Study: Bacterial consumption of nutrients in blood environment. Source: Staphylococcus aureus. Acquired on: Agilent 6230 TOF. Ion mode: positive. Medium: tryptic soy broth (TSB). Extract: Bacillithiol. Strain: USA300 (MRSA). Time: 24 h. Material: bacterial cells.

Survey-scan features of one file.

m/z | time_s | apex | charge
111.055 | 365 | 5.7e4 | -
129.067 | 365 | 5.6e4 | -
80.049 | 366 | 8.9e4 | -
158.966 | 372 | 9.5e4 | -
270.000 | 373 | 9.9e4 | 1
131.082 | 373 | 8.8e4 | -
134.020 | 373 | 7.7e4 | 1
90.055 | 376 | 2.1e5 | -
171.116 | 390 | 4.6e5 | 1
193.099 | 390 | 2.6e5 | -
701.498 | 399 | 3.1e6 | 1
769.484 | 399 | 2.1e5 | 1
430.921 | 399 | 6.5e4 | -
498.224 | 399 | 6.1e4 | 1
837.469 | 400 | 6.9e4 | 1
226.957 | 403 | 1.9e5 | 1
294.946 | 404 | 7.4e4 | 1
173.033 | 405 | 1.4e5 | -
362.934 | 405 | 8.0e4 | -
84.081 | 417 | 1.7e5 | -
157.100 | 422 | 3.7e5 | 1
179.084 | 422 | 2.8e5 | -
149.020 | 431 | 1.3e5 | 1
296.016 | 442 | 1.1e5 | 1
228.027 | 442 | 7.5e4 | 1
218.081 | 442 | 5.5e4 | 1
116.071 | 443 | 1.2e6 | -
160.037 | 443 | 2.3e5 | 1
201.066 | 443 | 1.0e5 | 1
174.116 | 443 | 8.9e4 | 1
70.065 | 444 | 8.5e4 | 1
261.095 | 447 | 5.7e4 | -
90.976 | 458 | 3.1e5 | -
202.185 | 458 | 2.0e5 | -
132.004 | 458 | 1.9e5 | -
190.049 | 459 | 1.9e5 | -
207.065 | 463 | 6.3e4 | 1
147.078 | 472 | 9.0e4 | -
145.110 | 475 | 1.1e5 | -
179.088 | 484 | 9.1e4 | -
82.034 | 484 | 7.4e4 | -
198.095 | 489 | 5.5e4 | -
122.058 | 495 | 5.0e6 | 1
105.042 | 495 | 3.5e6 | 1
64.016 | 495 | 2.2e6 | 1
139.075 | 495 | 1.6e6 | 1
180.103 | 495 | 4.3e5 | 1
163.087 | 497 | 5.9e5 | -
81.031 | 498 | 2.0e6 | -
146.071 | 498 | 2.6e5 | -
197.119 | 498 | 9.2e4 | -
205.065 | 498 | 9.0e4 | -
246.093 | 498 | 7.5e4 | -
101.072 | 498 | 7.1e4 | -
367.245 | 502 | 3.1e5 | 1
60.055 | 502 | 9.2e4 | 1
261.098 | 504 | 7.2e4 | 1
130.160 | 507 | 3.8e5 | -
119.107 | 507 | 7.1e4 | -
60.079 | 508 | 5.4e4 | -
256.174 | 509 | 6.2e4 | -
75.100 | 511 | 6.7e4 | -
130.152 | 512 | 3.7e5 | -
101.066 | 512 | 6.0e4 | -
256.165 | 513 | 6.4e4 | -
175.103 | 520 | 2.9e5 | -
213.061 | 520 | 1.3e5 | -
197.095 | 520 | 1.1e5 | -
475.327 | 521 | 1.6e5 | 2
927.662 | 522 | 6.5e5 | 1
943.636 | 524 | 3.9e5 | 1
483.314 | 524 | 2.1e5 | 2
491.301 | 524 | 8.3e4 | 2
176.099 | 525 | 3.7e5 | -
184.090 | 525 | 1.6e5 | 1
214.057 | 525 | 1.0e5 | 1
198.084 | 525 | 8.8e4 | -
200.065 | 527 | 3.0e5 | 1
100.075 | 527 | 9.6e4 | -
162.107 | 528 | 3.5e5 | -
59.052 | 529 | 1.0e6 | -
117.086 | 531 | 4.4e5 | -
160.128 | 531 | 2.2e5 | 1
239.104 | 532 | 2.1e5 | 1
102.120 | 532 | 1.9e5 | -
98.996 | 532 | 1.1e5 | 1
60.073 | 532 | 6.0e4 | -
76.069 | 533 | 6.4e5 | -
155.042 | 533 | 2.3e5 | -
146.111 | 533 | 1.6e5 | -
277.061 | 533 | 1.1e5 | 1
79.983 | 535 | 1.6e6 | 1
96.998 | 535 | 1.5e6 | 1
138.026 | 535 | 5.6e5 | -
121.043 | 535 | 4.1e5 | -
121.009 | 535 | 2.8e5 | -
399.121 | 535 | 1.2e5 | 1
177.131 | 535 | 9.3e4 | -
122.917 | 536 | 8.0e4 | -
106.943 | 536 | 6.8e4 | -
156.037 | 537 | 4.2e6 | 1
341.117 | 544 | 9.5e4 | -
458.196 | 545 | 1.1e5 | 1
390.208 | 546 | 3.2e5 | 1
575.273 | 547 | 7.3e4 | 1
507.286 | 548 | 1.1e6 | 1
352.252 | 552 | 1.6e6 | 1
469.331 | 552 | 6.4e5 | 1
725.466 | 552 | 9.4e4 | 1
586.408 | 552 | 9.2e4 | 1
235.171 | 553 | 5.3e6 | 1
491.313 | 553 | 3.7e6 | 1
676.375 | 554 | 6.6e4 | 1
118.087 | 557 | 1.3e7 | 1
559.299 | 557 | 1.2e5 | 1
58.066 | 557 | 5.9e4 | -
374.234 | 558 | 9.1e5 | 1
219.212 | 559 | 6.2e4 | 1
191.180 | 560 | 1.6e5 | 1
442.221 | 560 | 1.2e5 | 1
325.142 | 561 | 9.9e4 | 1
257.154 | 562 | 8.8e6 | 1
208.061 | 562 | 8.5e4 | 1
79.990 | 568 | 2.7e5 | 1
97.005 | 568 | 2.7e5 | 1
138.043 | 568 | 9.7e4 | -
283.169 | 570 | 2.3e5 | 1
102.127 | 572 | 2.8e5 | 1
241.160 | 572 | 1.8e5 | 1
144.104 | 572 | 1.1e5 | 1
166.087 | 572 | 1.1e5 | 1
177.139 | 575 | 2.3e5 | -
80.050 | 576 | 7.5e4 | -
371.248 | 577 | 1.0e5 | 1
400.185 | 577 | 9.8e4 | 1
140.071 | 583 | 2.9e6 | 1
181.099 | 583 | 6.5e5 | -
198.115 | 583 | 4.4e5 | -
101.074 | 583 | 7.8e4 | -
378.177 | 583 | 6.2e4 | -
182.107 | 583 | 6.0e4 | -
240.115 | 586 | 8.4e4 | -
521.175 | 587 | 6.0e4 | -
477.212 | 589 | 9.7e4 | -
261.095 | 590 | 2.6e5 | -
302.122 | 590 | 1.4e5 | 1
319.137 | 590 | 1.0e5 | 1
499.194 | 590 | 9.9e4 | -
367.246 | 592 | 2.4e5 | 1
374.187 | 592 | 1.4e5 | 1
353.230 | 592 | 7.2e4 | 1
235.127 | 592 | 6.5e4 | -
257.107 | 593 | 8.5e4 | -
295.146 | 593 | 6.1e4 | 1
130.160 | 598 | 3.6e5 | -
74.097 | 602 | 1.2e6 | 1
196.110 | 602 | 6.2e4 | -
256.174 | 602 | 5.8e4 | -
115.123 | 605 | 5.6e4 | -
381.193 | 608 | 1.5e5 | 1
183.084 | 609 | 6.0e4 | -
121.051 | 612 | 5.5e5 | -
134.119 | 612 | 7.6e4 | -
162.081 | 612 | 6.0e4 | -
208.111 | 613 | 6.5e4 | 1
732.644 | 614 | 2.6e5 | 1
383.154 | 615 | 1.8e5 | 1
247.173 | 615 | 1.0e5 | -
205.065 | 616 | 1.2e5 | 1
131.118 | 616 | 9.2e4 | -
263.108 | 616 | 7.7e4 | -
340.131 | 617 | 1.3e5 | -
246.093 | 617 | 1.1e5 | 1
830.677 | 618 | 1.7e5 | 1
588.417 | 618 | 5.8e4 | 2
713.600 | 619 | 2.3e5 | 1
691.619 | 620 | 5.6e5 | 1
808.695 | 620 | 1.2e5 | 1
664.582 | 622 | 1.6e5 | 1
439.199 | 622 | 1.2e5 | -
623.556 | 624 | 9.5e4 | 1
152.120 | 628 | 1.8e5 | 1
147.111 | 630 | 7.3e4 | -
477.452 | 631 | 5.6e4 | 1
221.191 | 633 | 2.4e5 | 1
207.212 | 639 | 5.1e5 | 1
104.107 | 640 | 2.5e7 | 1
243.190 | 640 | 2.5e6 | 1
58.065 | 641 | 6.3e4 | -
445.313 | 643 | 9.2e4 | 1
60.080 | 645 | 2.0e5 | 1
321.207 | 647 | 1.1e5 | 1
391.177 | 655 | 1.9e5 | 1
231.176 | 658 | 3.8e5 | 1
253.158 | 658 | 1.6e5 | 1
247.172 | 658 | 1.6e5 | 1
223.080 | 660 | 9.6e4 | -
268.108 | 661 | 3.9e5 | 1
462.214 | 661 | 2.7e5 | 1
368.187 | 661 | 1.4e5 | 1
368.247 | 661 | 6.7e4 | -
190.049 | 663 | 7.8e4 | -
140.073 | 664 | 6.2e5 | -
181.103 | 664 | 1.5e5 | -
353.162 | 664 | 6.6e4 | 1
173.033 | 664 | 5.9e4 | -
198.117 | 666 | 8.9e4 | -
339.146 | 667 | 9.7e4 | -
291.137 | 668 | 6.2e4 | -
131.118 | 669 | 1.4e5 | -
310.157 | 669 | 7.9e4 | -
473.348 | 671 | 6.6e4 | 2
367.245 | 672 | 2.0e5 | -
263.107 | 672 | 5.5e4 | -
325.130 | 673 | 2.1e5 | 1
304.157 | 675 | 1.4e5 | 1
397.188 | 676 | 2.6e5 | 1
230.191 | 676 | 1.6e5 | 1
1010.424 | 677 | 6.3e4 | 1
318.173 | 678 | 2.3e5 | -
80.049 | 684 | 6.4e4 | -
424.199 | 687 | 6.4e5 | 1
142.135 | 690 | 1.3e5 | -
495.235 | 690 | 1.2e5 | 1
283.077 | 691 | 1.2e5 | -
149.020 | 691 | 5.5e4 | -
132.004 | 692 | 7.7e4 | -
735.407 | 693 | 2.2e5 | 1
713.425 | 693 | 1.4e5 | 1
90.977 | 693 | 1.3e5 | -
198.163 | 694 | 6.4e4 | -
156.079 | 697 | 2.1e6 | 1
178.062 | 697 | 4.1e5 | -
394.184 | 697 | 7.8e4 | 1
246.150 | 698 | 5.8e4 | -
149.130 | 700 | 2.0e5 | -
555.370 | 701 | 8.0e4 | 1
278.195 | 701 | 7.4e4 | 2
175.123 | 702 | 1.2e6 | 1
260.167 | 702 | 1.6e5 | -
282.149 | 702 | 7.6e4 | -
133.098 | 703 | 5.3e6 | 1
116.071 | 703 | 5.6e5 | -
200.180 | 703 | 3.6e5 | 1
70.065 | 703 | 2.3e5 | 1
371.203 | 703 | 2.2e5 | 1
155.080 | 703 | 1.8e5 | -
115.086 | 703 | 9.2e4 | -
147.115 | 707 | 9.0e6 | 1
130.087 | 707 | 4.5e5 | -
385.219 | 707 | 3.8e5 | 1
169.096 | 707 | 1.5e5 | 1
315.207 | 707 | 8.2e4 | -
191.082 | 707 | 6.1e4 | -
296.123 | 708 | 7.2e5 | 1
84.081 | 708 | 3.7e5 | -
229.160 | 708 | 2.3e5 | 1
174.127 | 710 | 3.8e6 | 1
258.116 | 710 | 6.8e5 | -
196.110 | 711 | 2.1e5 | -
280.099 | 712 | 1.1e6 | 1
111.022 | 713 | 1.7e5 | -
90.507 | 713 | 1.2e5 | -
90.547 | 713 | 1.0e5 | -
131.535 | 713 | 1.0e5 | -
112.018 | 713 | 6.8e4 | -
185.070 | 713 | 6.6e4 | 1
196.185 | 714 | 2.1e5 | -
111.058 | 714 | 1.7e5 | -
119.567 | 714 | 1.5e5 | -
99.052 | 714 | 9.2e4 | -
102.553 | 714 | 7.9e4 | -
128.075 | 714 | 6.7e4 | -
188.144 | 717 | 3.2e6 | 1
599.395 | 717 | 2.2e5 | 1
300.206 | 717 | 9.4e4 | 2
635.372 | 717 | 5.7e4 | 1
240.213 | 718 | 1.6e5 | 1
226.196 | 720 | 9.8e4 | 1
110.020 | 722 | 6.4e4 | -
221.175 | 722 | 5.6e4 | 2
143.003 | 724 | 9.6e4 | 1
127.558 | 725 | 4.2e5 | -
78.023 | 725 | 4.2e5 | 1
148.073 | 725 | 3.7e5 | 1
156.581 | 725 | 3.5e5 | 2
136.066 | 725 | 3.0e5 | 1
98.536 | 725 | 2.5e5 | -
119.050 | 725 | 2.5e5 | -
259.092 | 725 | 2.4e5 | 1
201.048 | 725 | 1.7e5 | 1
115.087 | 725 | 1.7e5 | -
210.126 | 725 | 1.4e5 | 1
242.076 | 725 | 1.3e5 | -
165.090 | 725 | 1.3e5 | 2
123.595 | 725 | 9.5e4 | -
110.541 | 725 | 7.7e4 | -
69.515 | 725 | 7.2e4 | -
90.029 | 725 | 6.4e4 | -
128.068 | 725 | 6.1e4 | -
107.044 | 726 | 4.9e5 | -
94.574 | 726 | 3.9e5 | -
139.564 | 726 | 2.1e5 | -
63.005 | 726 | 6.8e4 | -
131.056 | 726 | 6.6e4 | -
107.545 | 726 | 6.4e4 | -
148.576 | 726 | 5.9e4 | -
599.395 | 729 | 3.1e5 | 1
300.207 | 729 | 5.6e4 | 2
161.131 | 733 | 4.2e6 | 1
144.104 | 733 | 2.0e5 | 1
202.160 | 734 | 3.9e6 | 1
399.235 | 734 | 8.2e4 | 1
208.186 | 738 | 2.6e5 | 1
243.189 | 739 | 6.0e4 | 2
521.342 | 739 | 5.5e4 | 1
175.149 | 752 | 6.9e4 | 1
217.160 | 754 | 4.2e5 | 1
485.365 | 754 | 6.6e4 | 1
144.151 | 755 | 1.3e5 | -
203.144 | 756 | 2.4e5 | 1
174.163 | 756 | 1.6e5 | -
256.208 | 757 | 1.3e5 | 1
103.123 | 757 | 6.2e4 | -
188.180 | 759 | 3.2e6 | 1
200.180 | 761 | 5.7e4 | -
331.241 | 762 | 8.7e4 | 1
283.077 | 763 | 7.2e4 | 1
229.208 | 764 | 3.2e5 | 1
158.168 | 765 | 3.7e5 | 1
256.208 | 768 | 1.1e5 | -
127.123 | 769 | 6.2e4 | -
146.167 | 770 | 1.0e7 | 1
73.587 | 770 | 4.4e5 | -
72.081 | 770 | 3.2e5 | -
156.152 | 770 | 2.7e5 | 1
129.139 | 770 | 1.8e5 | -
102.607 | 770 | 1.4e5 | -
112.112 | 770 | 6.0e4 | -
94.100 | 771 | 2.7e5 | -
65.073 | 771 | 6.5e4 | -
170.168 | 772 | 2.1e5 | 1
160.183 | 772 | 1.9e5 | 1
199.196 | 772 | 6.6e4 | -
187.196 | 773 | 1.6e6 | 1
259.220 | 776 | 6.2e4 | -
245.239 | 777 | 2.2e5 | 1
203.227 | 778 | 2.3e5 | 1
189.164 | 778 | 5.8e4 | -
202.196 | 781 | 1.6e5 | -
242.239 | 783 | 7.2e4 | -
133.132 | 795 | 2.1e5 | -
221.066 | 796 | 6.0e4 | 1
199.034 | 814 | 7.5e4 | -
307.267 | 818 | 5.5e4 | 1
264.224 | 842 | 6.3e4 | 1
441.796 | 845 | 6.1e4 | 2
205.066 | 885 | 6.9e4 | -
477.211 | 929 | 5.6e5 | 1
